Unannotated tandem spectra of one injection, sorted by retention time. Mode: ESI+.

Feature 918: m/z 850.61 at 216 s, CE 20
# m/z	relative abundance
89.06	25
103.08	21
133.09	21
147.11	13
191.13	9
575.51	100
576.52	34
577.52	40
578.54	9
835.55	16
836.55	9

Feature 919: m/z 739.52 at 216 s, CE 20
# m/z	relative abundance
87.05	26
87.08	21
89.06	100
101.06	25
103.08	72
115.12	20
117.10	22
129.10	24
133.09	83
147.11	43
177.12	25
191.13	26

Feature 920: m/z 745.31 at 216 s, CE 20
# m/z	relative abundance
73.03	21
87.08	22
89.06	91
103.08	59
133.09	100
147.11	37
159.14	24
177.12	26
191.13	26

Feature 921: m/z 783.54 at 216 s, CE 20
# m/z	relative abundance
87.05	18
87.09	26
89.06	100
101.07	25
101.10	22
103.08	59
115.12	26
117.10	26
133.09	69
145.13	22
147.11	48
177.12	29
184.08	25
191.13	29
783.58	20

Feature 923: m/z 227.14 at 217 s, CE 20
# m/z	relative abundance
67.06	31
79.06	26
81.07	32
95.09	100
109.11	24
123.09	85
131.12	24
151.08	27
227.13	22

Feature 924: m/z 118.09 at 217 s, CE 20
# m/z	relative abundance
72.08	100

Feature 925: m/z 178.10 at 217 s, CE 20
# m/z	relative abundance
71.05	14
100.08	62
108.05	9
114.10	100
118.07	15

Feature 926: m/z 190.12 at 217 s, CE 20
# m/z	relative abundance
81.07	64
87.05	13
91.06	14
109.07	86
111.05	51
127.08	29
130.07	24
137.07	100
138.07	14
155.08	77
173.09	37

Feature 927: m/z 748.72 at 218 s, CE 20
# m/z	relative abundance
89.06	100
101.07	16
101.10	22
103.08	54
117.10	16
133.09	74
147.11	43
159.14	18
177.12	22
191.13	33
205.15	19

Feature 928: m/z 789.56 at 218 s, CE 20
# m/z	relative abundance
87.08	30
89.06	100
103.08	63
115.12	31
133.09	97
145.13	23
147.11	52
177.12	29
191.13	26

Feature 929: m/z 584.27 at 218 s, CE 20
# m/z	relative abundance
100.08	4
286.14	13
287.14	4
299.15	100
300.15	18
582.26	6
584.27	36

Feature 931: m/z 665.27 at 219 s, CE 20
# m/z	relative abundance
89.06	79
103.08	32
133.09	55
147.11	40
177.12	25
315.14	71
443.16	28
461.16	35
529.22	30
647.25	31
665.26	100

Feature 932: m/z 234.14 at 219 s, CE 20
# m/z	relative abundance
79.06	22
91.06	24
93.07	75
107.09	27
117.07	20
135.09	95
153.10	51
163.08	45
181.09	49
199.10	100

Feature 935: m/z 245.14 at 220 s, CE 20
# m/z	relative abundance
79.06	14
81.07	17
95.05	13
95.09	41
105.07	16
107.09	12
113.07	11
123.09	100
141.06	10
141.10	13
149.10	11
151.08	27
159.07	9
169.09	13
177.10	33
195.11	27
213.12	18
227.13	13

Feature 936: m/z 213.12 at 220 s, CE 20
# m/z	relative abundance
114.07	47
170.08	79
177.10	100
185.11	63

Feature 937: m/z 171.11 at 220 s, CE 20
# m/z	relative abundance
67.06	67
79.06	49
81.07	94
93.07	53
107.09	100
109.07	61
135.09	85
137.06	48
153.10	78

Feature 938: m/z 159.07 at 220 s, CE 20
# m/z	relative abundance
71.05	4
100.08	100

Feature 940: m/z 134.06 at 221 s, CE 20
# m/z	relative abundance
106.07	46
134.07	100

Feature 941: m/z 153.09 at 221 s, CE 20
# m/z	relative abundance
70.07	18
81.07	30
82.07	34
100.08	23
109.08	100
111.05	31
128.08	63

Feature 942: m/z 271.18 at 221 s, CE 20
# m/z	relative abundance
84.05	14
100.08	100
123.08	17
125.10	10
129.07	9
130.06	24
147.08	12

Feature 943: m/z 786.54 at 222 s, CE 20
# m/z	relative abundance
89.06	100
101.06	21
103.08	53
115.12	19
117.10	15
129.10	19
133.09	57
145.13	21
147.11	52
177.12	35
184.08	23
191.14	26
205.15	17
784.60	25
786.62	22

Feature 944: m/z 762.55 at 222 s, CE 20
# m/z	relative abundance
73.07	16
87.05	21
87.08	32
89.06	100
101.06	25
101.10	20
103.08	69
115.12	17
117.10	21
129.10	17
133.09	70
147.11	47
159.14	16
177.12	25
191.13	47
759.58	18
760.59	20
762.54	29

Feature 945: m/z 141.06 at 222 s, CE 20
# m/z	relative abundance
100.08	100

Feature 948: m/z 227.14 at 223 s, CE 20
# m/z	relative abundance
67.06	18
79.06	25
81.07	60
95.09	100
123.09	94
141.10	18
151.08	24
227.14	22

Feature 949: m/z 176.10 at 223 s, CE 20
# m/z	relative abundance
71.05	40
100.08	36
113.06	46
114.10	100
118.07	26
141.06	29

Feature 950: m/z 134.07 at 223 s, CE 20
# m/z	relative abundance
79.06	24
86.10	39
106.07	37
134.06	100

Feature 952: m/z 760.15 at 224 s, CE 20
# m/z	relative abundance
73.03	13
87.05	11
87.08	21
89.06	100
101.06	13
101.10	15
103.08	37
129.10	9
131.11	10
133.09	49
145.13	11
147.11	30
161.12	11
177.12	23
184.08	41
191.13	21
758.58	64
759.94	9

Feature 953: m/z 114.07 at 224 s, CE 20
# m/z	relative abundance
70.07	100
114.07	92

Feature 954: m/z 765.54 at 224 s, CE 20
# m/z	relative abundance
85.07	12
87.05	16
87.08	22
89.06	100
101.06	15
101.10	24
103.08	58
115.12	15
117.10	17
131.11	13
133.09	65
145.13	14
147.11	39
159.14	15
161.12	13
177.12	27
191.13	20
765.55	15

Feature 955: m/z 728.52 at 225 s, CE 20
# m/z	relative abundance
73.07	12
87.05	16
87.09	18
89.06	100
101.06	23
101.10	11
103.08	54
133.09	79
147.11	36
159.14	13
177.12	30
191.14	20
205.15	12

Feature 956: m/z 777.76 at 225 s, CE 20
# m/z	relative abundance
87.05	33
89.06	100
101.06	21
101.10	21
103.08	63
115.12	22
129.10	22
133.09	97
145.13	20
147.11	58
159.14	32
161.12	24
177.12	18
191.13	44
205.15	31
235.16	25
777.56	25
778.06	18

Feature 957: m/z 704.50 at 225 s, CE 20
# m/z	relative abundance
73.03	17
89.06	100
101.06	20
101.10	22
103.08	50
129.10	17
133.09	70
147.11	49
177.12	33
191.13	30
205.15	18

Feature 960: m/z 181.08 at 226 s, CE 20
# m/z	relative abundance
124.06	49
181.08	100

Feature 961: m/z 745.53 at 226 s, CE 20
# m/z	relative abundance
73.07	15
87.05	17
89.06	100
101.06	18
101.10	20
103.08	49
115.12	12
117.10	14
129.10	12
131.11	13
133.09	71
147.11	27
159.14	13
177.12	23
191.13	27
205.15	13

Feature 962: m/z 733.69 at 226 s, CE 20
# m/z	relative abundance
85.07	15
87.05	19
87.08	29
89.06	100
101.06	31
101.10	19
103.08	43
131.11	15
133.09	84
145.13	23
147.11	43
159.14	16
177.12	42
191.13	28
205.15	21

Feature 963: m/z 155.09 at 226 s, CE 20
# m/z	relative abundance
67.03	15
70.07	17
81.07	13
82.07	21
100.08	44
109.08	100
110.08	14
111.05	26
128.08	51

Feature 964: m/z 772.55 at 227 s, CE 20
# m/z	relative abundance
73.03	16
85.07	16
87.08	19
89.06	100
101.06	13
101.10	19
103.08	37
115.12	18
131.11	12
133.09	77
147.11	43
161.12	13
177.12	28
191.13	19
205.15	17
249.18	15

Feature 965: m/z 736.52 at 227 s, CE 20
# m/z	relative abundance
87.05	17
87.08	18
89.06	100
101.06	14
101.10	16
103.08	51
115.12	12
117.10	15
129.10	13
133.09	76
145.13	16
147.11	47
159.14	25
161.12	16
177.12	21
191.13	25
205.15	11
734.52	11

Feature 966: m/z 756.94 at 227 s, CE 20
# m/z	relative abundance
87.05	15
87.08	27
89.06	100
101.07	16
103.08	56
115.12	21
129.10	12
131.11	13
133.09	60
145.13	13
147.11	46
159.14	17
161.12	14
177.12	22
184.08	51
191.13	33
205.15	12
235.16	17

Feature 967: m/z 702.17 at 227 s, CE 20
# m/z	relative abundance
89.06	100
101.06	17
101.10	29
103.08	60
129.10	22
133.09	71
147.11	46
159.14	19
177.12	30
191.13	31
235.16	20

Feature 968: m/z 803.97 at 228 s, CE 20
# m/z	relative abundance
87.05	22
87.08	28
89.06	100
101.06	15
103.08	65
115.12	16
131.11	15
133.09	62
147.11	44
159.14	15
191.13	29
235.16	16

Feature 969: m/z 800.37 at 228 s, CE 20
# m/z	relative abundance
73.07	16
85.07	21
87.08	35
89.06	100
101.10	19
103.08	65
115.12	19
117.10	21
131.11	18
133.09	75
147.11	44
159.14	17
161.12	16
177.12	22
191.13	18
299.15	37
585.28	36
800.58	18

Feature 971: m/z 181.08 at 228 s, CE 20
# m/z	relative abundance
96.06	7
105.04	12
124.06	38
138.07	21
181.08	100

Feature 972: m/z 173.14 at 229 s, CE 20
# m/z	relative abundance
72.08	47
114.10	100
131.12	53
153.10	19

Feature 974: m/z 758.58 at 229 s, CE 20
# m/z	relative abundance
73.07	10
85.07	13
87.05	17
87.08	16
89.06	93
101.06	21
101.10	15
103.08	40
115.12	11
117.10	12
133.09	60
145.13	20
147.11	36
159.14	16
177.12	29
184.08	73
191.13	24
758.58	100

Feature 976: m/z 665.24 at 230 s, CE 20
# m/z	relative abundance
89.06	82
101.06	16
103.08	48
133.09	59
147.11	35
177.12	24
191.13	22
315.14	60
316.14	18
333.11	19
443.15	26
461.16	26
529.21	24
647.24	21
665.26	100

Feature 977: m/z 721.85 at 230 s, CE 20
# m/z	relative abundance
87.05	13
87.08	18
89.06	100
101.07	12
101.10	25
103.08	52
115.12	14
117.10	14
131.11	12
133.09	85
147.11	47
161.12	13
177.12	25
191.13	21
235.16	13

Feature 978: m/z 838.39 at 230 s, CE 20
# m/z	relative abundance
87.09	17
89.06	100
101.10	19
103.08	40
115.12	16
117.10	23
131.11	21
133.09	68
145.13	19
147.11	38
159.14	25
177.12	30
191.13	24
836.59	19

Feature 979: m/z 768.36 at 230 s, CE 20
# m/z	relative abundance
87.05	30
87.09	14
89.06	100
101.06	31
103.08	61
115.12	19
117.10	13
129.10	23
131.11	20
133.09	86
145.13	24
147.11	46
159.14	18
161.12	16
177.12	32
191.13	35
235.16	24
768.55	13

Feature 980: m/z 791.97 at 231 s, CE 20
# m/z	relative abundance
73.07	13
87.05	22
87.08	19
89.06	100
101.06	19
101.10	21
103.08	62
115.12	14
131.11	13
133.09	72
145.13	16
147.11	45
159.14	15
161.12	19
177.12	28
191.13	35
205.15	19
235.16	14

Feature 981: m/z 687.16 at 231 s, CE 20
# m/z	relative abundance
87.05	23
87.08	18
89.06	100
101.10	20
103.08	57
133.09	73
147.11	47
177.12	26
191.13	22

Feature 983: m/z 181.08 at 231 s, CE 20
# m/z	relative abundance
67.03	4
69.05	7
96.06	13
105.04	7
108.06	6
110.08	12
122.06	6
124.06	39
137.09	8
138.07	28
163.07	5
181.08	100

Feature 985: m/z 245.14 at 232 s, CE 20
# m/z	relative abundance
79.06	18
81.07	27
95.05	12
95.09	62
105.07	20
107.09	13
113.06	12
123.09	100
134.07	53
149.10	16
151.08	33
159.09	17
169.09	17
177.10	35
187.10	16
195.11	29
213.12	20
227.13	15

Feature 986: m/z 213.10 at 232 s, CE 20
# m/z	relative abundance
91.06	17
93.07	17
95.05	20
170.09	100
177.10	34
185.11	85

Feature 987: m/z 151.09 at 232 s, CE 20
# m/z	relative abundance
67.06	92
79.06	100

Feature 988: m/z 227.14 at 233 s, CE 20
# m/z	relative abundance
79.06	36
81.07	53
95.09	87
123.09	100
151.08	39
227.13	22

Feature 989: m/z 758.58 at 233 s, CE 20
# m/z	relative abundance
87.05	11
87.08	9
89.06	62
101.06	16
101.10	15
103.08	41
115.12	15
117.10	9
133.09	49
145.13	13
147.11	34
161.12	9
177.12	24
184.08	67
191.13	23
205.15	10
756.55	13
758.58	100

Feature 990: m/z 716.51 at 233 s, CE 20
# m/z	relative abundance
73.03	13
87.05	22
87.08	19
89.06	100
99.08	14
101.06	19
101.10	21
103.08	49
115.12	14
117.10	14
129.10	12
131.11	12
133.09	58
147.11	31
177.12	27
191.13	22
235.16	13
716.32	13

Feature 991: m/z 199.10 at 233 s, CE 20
# m/z	relative abundance
93.07	62
100.08	100
124.05	50
181.08	92

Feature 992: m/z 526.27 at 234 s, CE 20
# m/z	relative abundance
141.02	10
159.04	9
287.21	63
288.21	12
463.24	100
464.24	30
526.27	17

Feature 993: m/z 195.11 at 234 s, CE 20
# m/z	relative abundance
181.08	100

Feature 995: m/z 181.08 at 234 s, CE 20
# m/z	relative abundance
67.03	6
69.05	7
83.06	3
96.06	6
105.04	3
108.06	4
110.08	6
113.04	2
122.06	3
124.06	39
125.06	2
135.07	2
137.09	8
138.07	26
139.08	2
142.07	2
163.07	4
181.08	100

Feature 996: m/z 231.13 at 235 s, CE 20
# m/z	relative abundance
69.07	19
85.03	42
91.06	40
93.07	98
107.09	44
117.08	36
131.09	22
134.07	30
135.09	72
137.06	22
145.05	20
149.10	23
152.08	22
153.10	51
163.08	49
177.10	51
181.09	36
199.10	100

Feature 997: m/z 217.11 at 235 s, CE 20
# m/z	relative abundance
135.09	100
163.08	81

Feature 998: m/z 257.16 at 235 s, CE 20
# m/z	relative abundance
83.09	22
84.05	28
100.08	25
130.05	100
147.08	36

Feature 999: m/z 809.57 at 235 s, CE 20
# m/z	relative abundance
87.05	18
87.08	18
89.06	100
101.06	23
101.10	17
103.08	39
115.12	16
117.10	19
133.09	66
145.13	22
147.11	52
161.12	18
177.12	25
184.08	46
191.13	34
806.58	34
807.58	32
809.60	16

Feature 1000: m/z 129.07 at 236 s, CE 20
# m/z	relative abundance
86.10	100
89.08	47

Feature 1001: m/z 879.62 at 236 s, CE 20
# m/z	relative abundance
89.06	50
103.08	30
133.09	54
145.13	16
147.11	19
177.12	19
599.51	35
600.51	22
601.53	35
602.53	19
603.54	100
604.55	57
605.55	30
863.58	26
864.59	16

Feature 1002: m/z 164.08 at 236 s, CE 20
# m/z	relative abundance
100.08	100

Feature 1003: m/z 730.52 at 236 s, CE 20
# m/z	relative abundance
73.03	12
87.05	14
87.08	24
89.06	100
101.06	22
101.10	11
103.08	39
115.12	14
117.10	14
129.10	12
133.09	62
145.13	11
147.11	37
159.14	16
177.12	32
191.13	17
205.15	13
249.18	10

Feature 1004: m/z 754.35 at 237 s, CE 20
# m/z	relative abundance
73.07	16
87.05	17
87.09	13
89.06	100
101.06	23
101.10	30
103.08	44
129.10	16
131.11	15
133.09	66
145.13	15
147.11	46
159.14	11
161.12	17
177.12	26
184.08	43
191.13	27

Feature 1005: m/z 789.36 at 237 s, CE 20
# m/z	relative abundance
73.07	13
87.09	17
89.06	100
101.07	14
101.10	13
103.08	46
117.10	17
131.11	12
133.09	70
147.11	45
161.12	13
177.12	21
184.08	25
191.13	20
205.15	14
786.61	32
787.61	29

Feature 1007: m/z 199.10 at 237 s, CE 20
# m/z	relative abundance
79.06	34
91.06	39
93.07	100
100.08	41
107.05	20
117.07	22
124.05	30
135.09	86
163.08	40
181.08	59

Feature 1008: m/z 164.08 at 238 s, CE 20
# m/z	relative abundance
100.08	100
101.08	8

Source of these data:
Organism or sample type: Homo sapiens
Mass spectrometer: Bruker Impact II QqTOF
Method: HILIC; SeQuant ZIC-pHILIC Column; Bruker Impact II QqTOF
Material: serum
Clinical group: compensated NAFLD-related cirrhosis
This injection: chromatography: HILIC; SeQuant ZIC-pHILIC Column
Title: Cirrhosis-related metabolomics study
Repository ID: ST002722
